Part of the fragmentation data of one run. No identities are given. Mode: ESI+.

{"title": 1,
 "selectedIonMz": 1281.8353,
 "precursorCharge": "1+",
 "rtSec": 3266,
 "msms": [[452.4586,1274],[567.7731,1117],[637.4341,1493],[740.7719,2300],[741.7122,2505],[758.8594,10000],[759.6913,2280],[769.0249,2295],[784.7889,4729],[786.0129,1664],[786.9178,2222],[1079.4111,1094],[1090.2449,1459],[1143.8790,1267],[1169.3113,1642],[1178.5461,1156],[1263.5129,2883],[1264.3196,1940]]}

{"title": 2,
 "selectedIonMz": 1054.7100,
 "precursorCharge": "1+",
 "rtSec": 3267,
 "msms": [[519.8373,524],[548.8667,856],[549.9440,1919],[550.7531,1693],[568.7071,640],[591.9916,427],[604.2483,558],[711.8524,549],[730.7014,440],[801.0209,475],[867.1390,611],[874.0341,836],[875.0099,986],[892.9625,1171],[942.2648,492],[1023.1512,838],[1037.0460,10000],[1038.1313,931]]}

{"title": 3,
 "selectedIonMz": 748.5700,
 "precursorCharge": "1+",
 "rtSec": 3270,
 "msms": [[184.1103,10000],[185.0836,3374],[186.1231,721],[390.3839,1149],[623.7745,264],[624.7875,829],[730.8485,611]]}

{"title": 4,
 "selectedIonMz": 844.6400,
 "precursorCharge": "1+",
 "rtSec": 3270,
 "msms": [[184.1357,4412],[185.0537,632],[246.1413,809],[562.6827,754],[656.8667,636],[657.7990,775],[658.8994,743],[659.9287,10000],[732.0963,908],[732.8881,870],[746.7592,880],[757.8202,754],[758.8782,1307],[759.8738,2839],[784.8376,2079],[786.9404,4495],[826.1836,1473],[826.9911,4626]]}

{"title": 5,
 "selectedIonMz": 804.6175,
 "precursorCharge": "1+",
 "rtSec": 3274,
 "msms": [[184.1722,10000],[246.2587,598],[247.1760,432],[397.4877,630],[504.5011,207],[540.6428,278],[605.8007,2551],[618.9714,469],[619.7729,6152],[620.5508,407],[621.7001,549],[663.8331,541],[690.8887,210],[744.8735,281],[745.7677,4578],[746.8300,451],[786.8590,2703],[787.9265,632]]}

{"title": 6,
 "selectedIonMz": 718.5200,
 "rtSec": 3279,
 "msms": [[184.1596,10000],[185.1358,1901],[186.1685,252],[575.7427,1023],[576.7496,7036],[577.7356,4961],[659.7599,274],[660.7439,371],[700.8621,267]]}

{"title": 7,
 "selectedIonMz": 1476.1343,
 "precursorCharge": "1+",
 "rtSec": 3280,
 "msms": [[692.7833,10000],[693.8276,8911],[694.7886,2571],[706.8007,944],[707.8182,1013],[732.7915,3120],[746.7983,3750],[758.8903,1157],[760.8681,840],[784.8389,5308],[785.8143,9399],[786.8428,2686],[798.9551,1550],[799.8925,1428],[967.9266,823],[968.9932,1241],[1418.4568,886],[1419.5582,1099]]}

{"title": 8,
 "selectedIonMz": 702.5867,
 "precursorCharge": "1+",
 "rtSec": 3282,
 "msms": [[95.0853,439],[184.0729,6987],[227.1966,230],[256.2629,1205],[266.2838,1296],[284.2941,2546],[302.3049,1010],[339.2890,1915],[340.2923,1962],[341.2949,873],[362.2449,626],[363.2447,785],[364.2501,336],[504.5182,283],[522.5231,10000],[527.3618,277],[561.4849,263],[668.9188,231]]}

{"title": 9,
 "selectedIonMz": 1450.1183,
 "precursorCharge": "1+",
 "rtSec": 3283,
 "msms": [[690.8416,281],[691.9440,487],[692.7998,10000],[706.8229,1059],[758.8404,7808],[759.8094,406],[772.8450,1616],[875.9343,410],[941.9617,1159],[1391.5219,490]]}

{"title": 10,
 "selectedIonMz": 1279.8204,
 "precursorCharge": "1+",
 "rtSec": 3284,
 "msms": [[404.8066,3271],[539.1863,5972],[549.2910,3767],[572.6989,6655],[576.7585,8647],[670.3748,6855],[708.5293,3816],[746.8723,6577],[779.1615,6841],[785.0426,4507],[827.1263,5015],[988.9417,7227],[1058.0977,4360],[1107.7040,7471],[1120.6709,10000],[1205.9567,7603],[1220.3386,3713],[1244.3904,5420]]}

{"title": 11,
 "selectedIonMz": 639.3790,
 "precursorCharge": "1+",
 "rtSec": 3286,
 "msms": [[163.1478,212],[251.0464,1248],[267.2680,435],[307.1090,4653],[321.0887,238],[359.0666,263],[363.1715,6333],[415.1301,2979],[419.2332,345],[471.1926,10000],[527.2547,5088],[583.3176,1142],[620.6334,331]]}

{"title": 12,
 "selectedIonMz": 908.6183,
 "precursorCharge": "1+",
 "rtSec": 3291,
 "msms": [[319.2366,5067],[364.6744,4994],[429.4763,6152],[445.5208,6587],[547.7324,4647],[581.6714,4741],[589.5825,6947],[603.7576,7697],[630.1235,5719],[667.9208,4966],[722.7748,10000],[723.9257,4808],[754.9380,4546],[835.9479,4177],[850.8901,8653],[853.9570,3873],[874.1345,3848],[891.1544,9866]]}

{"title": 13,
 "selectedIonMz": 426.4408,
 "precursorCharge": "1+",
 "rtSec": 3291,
 "msms": [[151.8805,3378],[202.0736,3032],[354.0067,3138],[366.2819,3599],[377.8794,3014],[387.1846,3034],[396.4171,10000]]}

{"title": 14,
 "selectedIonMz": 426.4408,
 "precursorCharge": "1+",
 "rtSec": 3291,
 "msms": [[174.2137,1028],[189.8633,727],[326.1966,725],[327.7488,1016],[328.6765,2125],[331.4071,1885],[334.2776,876],[349.7351,2517],[355.1333,1786],[366.6855,3044],[377.1438,717],[381.4375,892],[384.6686,1366],[391.4538,2183],[396.6778,10000],[397.7459,1740],[398.6760,810],[412.9408,1059]]}

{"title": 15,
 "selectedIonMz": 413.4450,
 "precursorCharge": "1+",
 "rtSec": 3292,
 "msms": [[243.0879,214],[245.2820,1022],[255.2859,388],[269.2430,1135],[273.1859,449],[313.3147,499],[326.3961,269],[331.8814,219],[339.1454,468],[343.6731,709],[352.3861,325],[355.7673,437],[369.2084,10000],[370.1169,214],[405.3084,219]]}

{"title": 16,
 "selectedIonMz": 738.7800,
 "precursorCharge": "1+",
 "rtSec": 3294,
 "msms": [[95.0857,373],[120.9660,4939],[121.1007,424],[145.9973,562],[146.9815,6060],[164.0081,10000],[184.0730,3965],[185.0771,822],[279.2675,1887],[369.3895,382],[439.2184,405],[533.4911,1204],[555.4741,1166],[575.5020,7607],[597.4843,9561],[615.4945,423],[679.4661,6025],[695.4604,1726]]}

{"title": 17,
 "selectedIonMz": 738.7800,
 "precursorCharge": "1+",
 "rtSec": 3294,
 "msms": [[164.1510,220],[597.7157,3662],[615.7463,328],[679.7125,10000],[695.7097,5674],[696.7322,214],[720.8595,484]]}

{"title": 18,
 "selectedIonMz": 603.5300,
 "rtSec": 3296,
 "msms": [[149.1719,624],[291.3349,847],[292.3388,640],[319.3805,876],[321.3851,1091],[363.4489,379],[475.7198,368],[491.6670,466],[529.7205,1119],[543.7795,397],[545.6934,698],[547.6288,2545],[557.8275,599],[558.7439,517],[567.8193,780],[584.7756,1243],[585.7717,10000],[586.7105,4094]]}

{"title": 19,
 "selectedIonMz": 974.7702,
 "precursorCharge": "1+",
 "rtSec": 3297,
 "msms": [[368.3891,679],[383.1389,378],[439.2026,3906],[495.2646,10000],[551.3276,5986],[607.3894,904]]}

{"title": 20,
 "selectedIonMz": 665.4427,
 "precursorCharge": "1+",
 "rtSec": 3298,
 "msms": [[459.5354,636],[513.5063,314],[552.6489,591],[553.5472,896],[555.5533,285],[580.7509,737],[581.6916,1036],[605.7737,278],[607.6646,1281],[608.6045,7549],[609.6258,10000],[623.8272,313],[629.8991,410],[630.7864,443],[633.8878,339],[646.7783,3293],[647.8321,3967],[648.8181,1315]]}

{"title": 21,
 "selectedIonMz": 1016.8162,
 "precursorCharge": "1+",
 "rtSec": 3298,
 "msms": [[99.0444,591],[100.0411,601],[106.9153,745],[118.0847,610],[132.0091,751],[218.9153,620],[281.2472,8931],[283.2637,1139],[284.0382,596],[300.9153,555],[307.2640,916],[309.2785,10000],[444.6606,624],[700.3984,594],[728.1352,1025],[789.5729,734],[923.7402,654],[1003.6187,747]]}

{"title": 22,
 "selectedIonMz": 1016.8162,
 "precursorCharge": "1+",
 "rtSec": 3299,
 "msms": [[281.3318,7344],[282.0886,487],[309.3785,10000],[341.8500,492],[416.4317,690],[436.6680,524],[541.7450,510],[575.7646,812],[768.8999,811],[878.1639,541],[905.1631,1409],[906.3464,539],[913.9016,638],[942.9591,1037],[957.1794,515],[981.9730,2004],[999.0636,3853],[1000.0764,2324]]}

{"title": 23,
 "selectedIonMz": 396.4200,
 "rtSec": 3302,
 "msms": [[111.1264,1804],[138.0111,1033],[254.3214,1455],[311.6805,1542],[313.3795,825],[322.2726,1544],[322.9049,760],[327.3741,3582],[341.2103,10000],[347.2480,969],[361.3741,1406],[374.9422,960],[387.1662,697]]}

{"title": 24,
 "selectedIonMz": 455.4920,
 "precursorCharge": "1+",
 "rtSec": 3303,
 "msms": [[100.0756,519],[114.0914,2532],[115.0946,1263],[201.1269,4521],[203.1439,801],[204.1463,511],[218.1535,10000],[256.2628,1028],[336.3611,659],[337.3634,959],[338.3681,2462],[353.3961,716],[354.4002,1594],[394.4051,520],[395.4070,1317],[396.4102,7017],[410.3997,638],[438.3756,469]]}

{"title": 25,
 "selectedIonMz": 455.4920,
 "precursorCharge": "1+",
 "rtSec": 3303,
 "msms": [[187.1896,443],[201.2423,4956],[219.2420,626],[229.2659,1017],[368.7188,298],[381.7033,478],[385.6694,488],[397.7604,1650],[399.6588,774],[400.4187,2124],[401.4081,1614],[403.7056,690],[420.7189,828],[424.6754,458],[426.7046,1554],[428.6656,460],[429.9019,323],[438.5187,10000]]}

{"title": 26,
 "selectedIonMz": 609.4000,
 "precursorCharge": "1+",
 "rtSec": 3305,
 "msms": [[496.4533,508],[497.4329,963],[551.6490,311],[552.5821,3638],[553.5078,10000],[554.2698,417],[591.8317,260]]}

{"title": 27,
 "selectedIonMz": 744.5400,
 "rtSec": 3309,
 "msms": [[184.1577,1525],[185.1303,399],[601.7739,806],[602.7729,1418],[603.7452,10000],[604.3555,634]]}

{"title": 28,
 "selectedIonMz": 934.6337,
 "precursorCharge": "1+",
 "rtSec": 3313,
 "msms": [[347.3586,1755],[358.4088,1837],[374.3286,2096],[603.7764,1616],[605.6808,1968],[611.7480,1547],[629.7488,5317],[743.5195,1505],[748.7594,10000],[822.9901,2009],[858.9734,1818],[876.3160,3101],[877.0145,1604],[899.8488,4751],[902.8140,2450],[916.2223,2068],[917.0083,8794],[917.8387,3384]]}

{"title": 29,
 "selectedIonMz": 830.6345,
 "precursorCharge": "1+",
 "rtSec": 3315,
 "msms": [[184.1749,6802],[246.2101,997],[247.1601,656],[537.7252,1051],[575.7909,1593],[605.7732,508],[631.8379,1404],[643.8309,1038],[644.8455,1344],[645.7694,10000],[647.8241,1688],[717.8707,649],[718.8363,1207],[771.6644,9526],[772.7986,3066],[812.3223,1039],[812.9994,4395],[813.8796,537]]}

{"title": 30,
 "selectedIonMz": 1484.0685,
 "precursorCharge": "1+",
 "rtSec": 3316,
 "msms": [[184.0730,10000],[198.8525,545],[277.0856,464],[328.0561,511],[447.3206,501],[460.0931,530],[601.5167,6504],[655.1204,479],[661.6013,511],[787.7072,468],[1166.7897,513],[1185.6274,612],[1262.6167,493],[1273.4913,593],[1281.8563,654],[1298.4622,1009],[1309.2894,536],[1432.9602,495]]}

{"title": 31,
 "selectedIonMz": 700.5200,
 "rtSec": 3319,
 "msms": [[335.3901,1561],[336.3649,2472],[337.3428,1267],[362.4228,286],[364.4196,7817],[365.3965,10000],[366.4129,4834],[389.4137,230],[390.3982,1159],[391.3799,1415],[392.3841,770],[559.7537,323],[681.7315,2382],[682.7530,4387]]}

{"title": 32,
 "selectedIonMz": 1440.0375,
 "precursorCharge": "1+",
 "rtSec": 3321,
 "msms": [[116.8832,485],[125.0004,436],[184.0730,10000],[185.0765,1086],[186.0787,510],[518.8088,416],[599.5358,435],[662.4982,422],[692.4844,435],[756.8685,422],[830.9814,512],[1091.5138,412],[1162.7747,567],[1214.3370,443],[1247.0715,609],[1260.7719,612],[1298.0371,786],[1298.8235,1274]]}

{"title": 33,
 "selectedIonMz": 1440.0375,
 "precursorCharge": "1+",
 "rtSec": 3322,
 "msms": [[557.8386,237],[601.7208,10000],[680.7783,270],[698.7693,3406],[718.8962,271],[719.7830,817],[720.7781,782],[721.8918,310],[742.6970,8369],[743.8522,234],[784.8839,864],[786.0177,400],[965.0099,1477]]}

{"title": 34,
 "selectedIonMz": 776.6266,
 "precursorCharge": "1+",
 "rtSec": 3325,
 "msms": [[95.0857,448],[97.1009,290],[109.1011,289],[124.9998,437],[184.0732,10000],[185.0768,3208],[186.0776,2898],[187.0811,471]]}

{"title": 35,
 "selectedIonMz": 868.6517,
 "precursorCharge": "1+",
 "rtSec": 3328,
 "msms": [[184.1457,3738],[307.2635,1401],[308.1092,1660],[561.8660,1029],[673.9376,1163],[681.8815,980],[682.9456,2161],[683.8756,7744],[755.9790,945],[756.8185,1418],[770.7212,1229],[808.9941,2498],[809.8276,1048],[810.8223,10000],[833.9650,978],[836.4950,1274],[850.9409,7012],[851.6888,1322]]}

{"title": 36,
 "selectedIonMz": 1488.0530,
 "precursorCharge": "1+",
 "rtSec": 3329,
 "msms": [[605.7932,1941],[698.6646,5059],[704.7422,950],[716.8145,8462],[718.9387,1609],[719.8889,1553],[730.9019,1432],[742.8518,1760],[743.7637,597],[746.8546,1595],[768.7694,2102],[769.9094,1832],[772.8325,10000],[784.9285,2158],[786.8946,916],[955.9530,643],[1013.0620,2019],[1429.4482,812]]}

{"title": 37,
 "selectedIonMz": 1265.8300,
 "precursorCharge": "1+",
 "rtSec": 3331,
 "msms": [[303.2572,5659],[310.2224,5293],[381.8257,6665],[629.8130,4934],[640.9656,5508],[704.9352,3789],[739.1819,6963],[764.9696,3762],[854.2783,5186],[941.0295,4502],[1055.4719,10000],[1115.8866,4243],[1124.3674,6035],[1153.2505,6450],[1176.2742,7773],[1199.2155,3687],[1207.2682,6421],[1248.3201,9609]]}

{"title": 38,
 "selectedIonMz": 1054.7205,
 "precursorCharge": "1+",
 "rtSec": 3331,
 "msms": [[550.8087,2280],[568.7462,10000],[730.7172,2649],[891.2808,260],[892.8668,4133],[897.0209,232],[1037.1216,668]]}

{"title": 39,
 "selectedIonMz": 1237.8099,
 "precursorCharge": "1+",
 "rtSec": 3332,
 "msms": [[544.9229,2437],[605.8851,2324],[663.3279,2815],[812.0549,7471],[812.8143,5957],[830.8934,8545],[853.6089,2578],[884.5048,4263],[886.8132,3450],[922.0125,2471],[940.1115,3960],[940.9045,6528],[995.5228,2229],[996.8573,10000],[1052.3765,4668],[1052.9795,4893],[1179.3145,2241],[1220.5164,4236]]}

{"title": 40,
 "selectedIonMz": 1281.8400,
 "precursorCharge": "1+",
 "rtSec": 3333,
 "msms": [[391.0317,1829],[507.6732,2120],[653.9869,3430],[679.6429,1821],[742.8491,10000],[744.0565,3074],[744.9814,4297],[772.8478,1886],[785.8344,4836],[819.1431,1783],[829.0389,2428],[875.6375,2445],[959.7937,1603],[991.1171,2296],[1028.1501,1896],[1128.2433,1938],[1204.5964,1954],[1224.2014,2747]]}

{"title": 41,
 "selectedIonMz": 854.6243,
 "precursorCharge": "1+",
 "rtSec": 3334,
 "msms": [[276.1757,1194],[279.3324,403],[294.1735,2102],[364.3887,221],[543.6797,510],[561.6692,10000],[562.4757,325],[614.5852,947],[669.8433,292],[702.7294,2505],[756.7526,884],[836.2567,502],[836.8772,7900],[837.5201,341]]}

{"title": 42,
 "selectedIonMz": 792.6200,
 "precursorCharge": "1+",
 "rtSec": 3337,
 "msms": [[184.1456,1109],[605.7448,1163],[606.7625,1781],[607.7595,10000],[612.7805,3000],[614.8077,560],[630.8022,961],[651.7291,1973],[734.8608,252],[774.7587,279]]}

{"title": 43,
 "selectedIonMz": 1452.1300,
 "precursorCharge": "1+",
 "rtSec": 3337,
 "msms": [[716.7919,662],[717.7777,968],[718.7946,10000],[719.8539,331],[732.8196,1130],[734.7385,6733],[735.7886,890],[736.7891,284],[748.7825,1289],[901.8958,295],[917.8094,965],[1393.5138,589]]}

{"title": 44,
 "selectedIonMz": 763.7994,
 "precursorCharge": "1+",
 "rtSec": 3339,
 "msms": [[106.9128,482],[146.9812,727],[164.0075,1829],[181.0029,454],[182.8711,464],[184.0730,5972],[185.0765,1153],[213.7947,456],[263.2330,462],[382.4033,8213],[383.4068,10000],[584.2495,479],[601.5135,1313],[623.4962,1527],[631.9801,467],[646.2876,430],[717.1478,481],[736.2487,509]]}

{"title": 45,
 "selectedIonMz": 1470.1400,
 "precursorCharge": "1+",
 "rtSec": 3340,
 "msms": [[734.8263,9648],[735.7886,10000],[736.7604,2069],[748.8311,1370],[749.8308,1570],[750.7998,261],[917.9023,536],[918.8893,726],[919.8846,202],[1410.4364,427]]}

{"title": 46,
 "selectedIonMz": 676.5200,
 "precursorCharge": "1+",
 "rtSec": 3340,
 "msms": [[337.3651,213],[364.4506,6367],[365.4459,10000],[366.4095,6348],[367.0494,503],[390.4470,261],[391.4811,342],[535.7876,367],[657.7903,372],[658.7222,3594],[659.4801,255]]}

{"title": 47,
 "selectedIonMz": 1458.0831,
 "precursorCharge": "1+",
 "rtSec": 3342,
 "msms": [[601.7291,1226],[716.7963,2681],[718.8162,851],[719.7905,1213],[720.8378,2213],[721.7744,1301],[733.9342,1698],[734.8149,10000],[736.9253,920],[738.7839,1266],[740.8978,839],[742.8137,5747],[750.8494,1302],[785.1169,1576],[785.9966,1105],[844.8329,965],[853.8488,665],[1428.6984,2344]]}

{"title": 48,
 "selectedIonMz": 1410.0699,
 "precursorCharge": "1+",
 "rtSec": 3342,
 "msms": [[308.3331,2144],[638.9554,1166],[692.7870,7441],[718.8370,4653],[732.8213,2595],[734.7261,4958],[735.9059,7129],[736.8250,5483],[759.9748,1218],[784.8427,3086],[810.7853,6030],[858.8876,8555],[859.9226,10000],[873.3983,1195],[901.2228,1256],[1083.3097,1777],[1229.6299,1306],[1385.3978,1294]]}

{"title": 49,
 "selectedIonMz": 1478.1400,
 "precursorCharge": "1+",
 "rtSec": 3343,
 "msms": [[718.8125,530],[719.7901,619],[734.7665,7998],[735.7809,2737],[736.8015,452],[742.7916,2458],[743.7994,3494],[744.7941,10000],[748.7666,1503],[749.8621,428],[756.7711,350],[757.8975,468],[758.8217,1396],[759.8140,406],[917.8352,968],[927.9467,379],[1418.5464,367],[1419.4740,504]]}

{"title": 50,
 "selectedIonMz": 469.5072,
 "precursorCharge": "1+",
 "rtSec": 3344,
 "msms": [[157.9442,1640],[185.2358,2176],[213.2725,1669],[218.2052,2381],[259.3269,1683],[341.6704,2023],[367.3964,2622],[368.6899,3790],[383.4150,2383],[409.6740,7441],[414.4472,4813],[423.7253,1571],[424.6802,3059],[434.6587,10000],[437.8078,9723],[439.7101,5292],[440.4566,2241],[450.8903,9990]]}

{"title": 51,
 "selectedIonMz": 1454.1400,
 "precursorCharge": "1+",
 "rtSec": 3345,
 "msms": [[718.1932,482],[718.8655,8452],[719.8411,10000],[720.8475,2441],[732.9028,769],[733.9009,1316],[734.8522,5479],[735.8147,6738],[736.8080,1324],[748.8583,1031],[749.8697,1298],[750.8957,323],[902.9478,414],[917.9564,651],[918.9597,899],[919.9727,282],[1394.3866,576],[1395.5944,431]]}

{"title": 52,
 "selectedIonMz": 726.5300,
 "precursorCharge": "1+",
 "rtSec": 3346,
 "msms": [[335.4115,1324],[362.4235,375],[390.4580,8296],[391.4312,10000],[392.4259,3918],[546.7179,892],[564.8342,246],[707.7565,2303],[708.7527,2074]]}

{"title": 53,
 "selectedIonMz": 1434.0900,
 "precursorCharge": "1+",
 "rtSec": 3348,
 "msms": [[308.1895,438],[364.6837,482],[716.8103,10000],[717.9678,1350],[718.9016,8857],[730.8199,1177],[732.9474,1932],[734.8633,807],[744.7781,516],[757.8348,610],[758.5796,833],[759.9652,1087],[760.8625,7695],[761.7748,2698],[785.0372,464],[902.0167,2257],[1108.1453,727],[1358.2528,572]]}

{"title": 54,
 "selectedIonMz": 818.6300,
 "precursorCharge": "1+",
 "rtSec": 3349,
 "msms": [[184.1341,720],[631.7876,1091],[632.8649,1873],[633.8029,10000],[760.9490,627],[800.9585,404]]}

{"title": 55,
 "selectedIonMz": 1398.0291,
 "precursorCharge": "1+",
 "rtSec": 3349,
 "msms": [[311.3728,711],[363.2831,315],[390.4569,3210],[533.6958,727],[583.6654,889],[638.9662,322],[674.6537,3369],[724.7637,10000],[725.7064,609],[743.8456,265],[744.9507,397],[760.8000,1547],[761.8447,390],[772.7159,273],[922.5472,922],[923.2102,312],[946.7899,1220],[1321.2511,346]]}

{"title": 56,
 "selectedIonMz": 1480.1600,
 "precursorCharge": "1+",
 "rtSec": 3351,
 "msms": [[718.7603,9863],[719.7864,10000],[720.7732,2440],[732.7747,971],[733.8029,1186],[734.8297,1689],[735.7859,1591],[744.7811,2284],[745.8091,2478],[746.8368,1012],[760.8221,6055],[761.8068,6572],[762.8080,1710],[774.9001,1241],[775.9015,1675],[943.8500,897],[944.9279,1378],[1420.5492,844]]}

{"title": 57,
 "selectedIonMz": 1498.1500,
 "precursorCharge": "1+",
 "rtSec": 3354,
 "msms": [[734.8021,4087],[735.8140,8579],[736.8104,9287],[737.8608,4214],[749.9484,1199],[750.9299,1576],[751.8879,787],[760.8715,3542],[761.8395,8359],[762.8312,10000],[763.8331,5991],[764.7313,667],[774.8656,804],[775.9191,1285],[776.8585,1326],[777.8145,905],[946.0001,628],[1438.6003,1484]]}

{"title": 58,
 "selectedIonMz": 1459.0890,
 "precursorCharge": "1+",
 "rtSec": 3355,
 "msms": [[603.9088,701],[670.8658,374],[716.9492,884],[717.9417,722],[718.8401,6313],[720.0814,566],[732.9215,1053],[735.8178,482],[742.9163,6050],[744.9834,1711],[756.7835,1204],[760.9343,10000],[761.7198,991],[784.8185,447],[900.1938,563],[901.8784,449],[1401.5697,767],[1407.6345,419]]}

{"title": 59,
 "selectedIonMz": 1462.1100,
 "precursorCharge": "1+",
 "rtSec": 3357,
 "msms": [[104.1069,2749],[125.0003,451],[142.8802,363],[184.0730,10000],[302.7578,348],[308.0650,2766],[332.2681,388],[337.6730,351],[494.3976,352],[522.2590,521],[817.0417,444],[849.1542,437],[1042.6865,382],[1082.7393,434],[1259.1464,621],[1269.6328,607],[1297.1334,760],[1298.4661,827]]}

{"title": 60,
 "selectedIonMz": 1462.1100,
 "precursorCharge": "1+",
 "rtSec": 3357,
 "msms": [[308.2184,475],[703.0128,234],[718.8330,2805],[719.7428,327],[732.9664,391],[734.8646,236],[742.7708,513],[743.7854,984],[744.9045,2054],[758.6042,329],[760.7974,236],[761.8590,1941],[762.8984,564],[884.8271,10000],[885.8242,7251],[886.9669,353],[901.8767,354],[1403.3732,240]]}

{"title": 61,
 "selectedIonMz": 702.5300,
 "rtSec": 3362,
 "msms": [[237.2166,211],[292.3022,221],[311.2576,7319],[312.2611,10000],[313.2641,6191],[339.2914,320],[340.2961,250],[390.2761,856],[391.2802,1438],[392.2830,1234],[578.2000,203]]}

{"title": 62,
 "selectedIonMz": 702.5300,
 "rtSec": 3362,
 "msms": [[314.2827,234],[362.3380,262],[390.4591,6748],[391.4684,10000],[392.4560,7446],[682.8043,246],[683.7844,788],[684.7657,4910],[685.7666,226]]}

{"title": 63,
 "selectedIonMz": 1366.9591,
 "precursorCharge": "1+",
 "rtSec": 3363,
 "msms": [[572.4354,1942],[607.9502,2118],[760.8658,4412],[761.9342,6011],[778.7965,1948],[785.8892,1840],[786.8510,2595],[811.8527,1810],[812.4537,3904],[889.6797,1879],[964.7672,2108],[1024.2148,1770],[1097.8232,2347],[1267.6710,10000],[1297.3124,2284],[1307.3948,5093],[1326.5759,2837],[1365.1827,6064]]}

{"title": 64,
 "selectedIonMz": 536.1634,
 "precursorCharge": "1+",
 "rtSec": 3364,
 "msms": [[149.0448,4946],[167.0553,1892],[221.0840,939],[223.0633,955],[225.0426,376],[239.0946,653],[281.0509,5596],[299.0616,10000],[326.9651,282],[340.3210,372],[341.0178,648],[344.9759,2107],[355.0690,215],[359.0284,1533],[415.0362,4626],[503.1061,254]]}

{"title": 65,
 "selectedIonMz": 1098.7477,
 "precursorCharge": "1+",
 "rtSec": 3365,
 "msms": [[594.8073,995],[612.8339,10000],[613.5394,212],[774.2616,445],[774.9559,2319],[935.8501,542],[936.9895,4246],[1081.0681,464]]}

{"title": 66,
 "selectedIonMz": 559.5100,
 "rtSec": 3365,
 "msms": [[135.1018,531],[137.1665,249],[165.1956,203],[217.2649,242],[219.2597,351],[233.2457,1400],[287.3549,2042],[437.6965,374],[461.7380,238],[495.7332,223],[501.6802,408],[503.7881,344],[517.9315,239],[523.7767,1003],[529.9818,209],[540.8052,706],[541.7082,10000],[542.4357,691]]}

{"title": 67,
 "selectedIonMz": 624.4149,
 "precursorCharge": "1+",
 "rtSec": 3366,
 "msms": [[295.3396,537],[313.2298,541],[480.8499,892],[492.5544,581],[507.8680,665],[512.5852,792],[551.7026,681],[563.8806,568],[564.8557,1240],[568.6068,1437],[588.8453,830],[590.0059,478],[592.5434,1281],[594.6491,714],[605.8511,1408],[606.8049,10000],[607.6894,3166],[608.8336,470]]}

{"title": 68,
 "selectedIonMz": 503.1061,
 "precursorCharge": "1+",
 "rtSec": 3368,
 "msms": [[149.0447,10000],[167.0551,3809],[221.0838,2012],[225.0422,211],[239.0944,1166],[264.2672,300],[281.0508,4705],[299.0613,9019],[326.9653,660],[341.0175,848],[344.9758,5815],[359.0277,1937],[399.0055,218],[415.0357,2488]]}

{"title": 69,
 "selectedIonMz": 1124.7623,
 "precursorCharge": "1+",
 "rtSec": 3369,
 "msms": [[284.0323,2781],[298.3418,2820],[412.9437,2075],[593.6032,4321],[598.5808,2299],[610.7842,2947],[632.2749,3975],[638.7831,10000],[681.0502,2678],[786.9534,2969],[789.2408,4995],[798.6423,2111],[799.9338,2893],[801.1367,3154],[812.0609,3477],[914.8590,4404],[962.4584,3210],[1107.2389,2198]]}

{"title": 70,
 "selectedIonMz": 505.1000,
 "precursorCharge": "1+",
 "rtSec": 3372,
 "msms": [[149.0445,10000],[150.0436,1445],[151.0411,2642],[167.0549,3647],[169.0509,1120],[221.0838,1465],[281.0504,2996],[283.0482,2804],[299.0614,5154],[300.0612,2046],[301.0579,6621],[343.0151,998],[344.9767,1683],[345.9777,1109],[346.9736,4021],[361.0247,2213],[417.0338,4719],[445.2705,1850]]}

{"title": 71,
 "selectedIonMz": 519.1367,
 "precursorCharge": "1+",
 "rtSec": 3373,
 "msms": [[106.9147,607],[123.1169,533],[137.0952,550],[149.0443,4634],[167.0562,1603],[171.0956,496],[221.0819,637],[281.0498,4268],[299.0609,10000],[344.9737,1959],[359.0280,1257],[380.4118,524],[415.0350,1348],[461.4751,850]]}

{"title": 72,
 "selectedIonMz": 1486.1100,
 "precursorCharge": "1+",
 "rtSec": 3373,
 "msms": [[308.2500,2059],[571.6924,3728],[716.8967,2216],[719.0760,3374],[725.0472,2000],[742.8776,2487],[744.9572,4878],[758.9517,1992],[760.8907,10000],[761.9524,7217],[763.0034,8916],[770.7745,2097],[783.8765,4402],[785.8262,2404],[786.8543,7881],[787.9236,5137],[1103.5731,2771],[1478.0902,2988]]}

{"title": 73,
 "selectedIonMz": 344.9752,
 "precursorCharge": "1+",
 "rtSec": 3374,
 "msms": [[62.0608,9624],[117.8837,1592],[139.1768,2691],[149.1827,3307],[227.1161,3658],[254.7904,2674],[263.1499,1744],[267.1322,4023],[312.1353,4485],[314.3075,1803],[315.3779,1825],[329.2149,10000]]}

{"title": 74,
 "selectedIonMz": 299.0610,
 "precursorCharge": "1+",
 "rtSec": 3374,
 "msms": [[100.9953,5669],[145.8673,6387],[169.9044,7305],[223.9408,6075],[248.9811,10000]]}

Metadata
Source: Homo sapiens
Acquired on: LTQ Orbitrap Velos
Treatment: icMERS-CoV infection
Material: primary human airway epithelial cells
Method: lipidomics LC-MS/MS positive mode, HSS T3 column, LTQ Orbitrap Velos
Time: 24 h
Dataset: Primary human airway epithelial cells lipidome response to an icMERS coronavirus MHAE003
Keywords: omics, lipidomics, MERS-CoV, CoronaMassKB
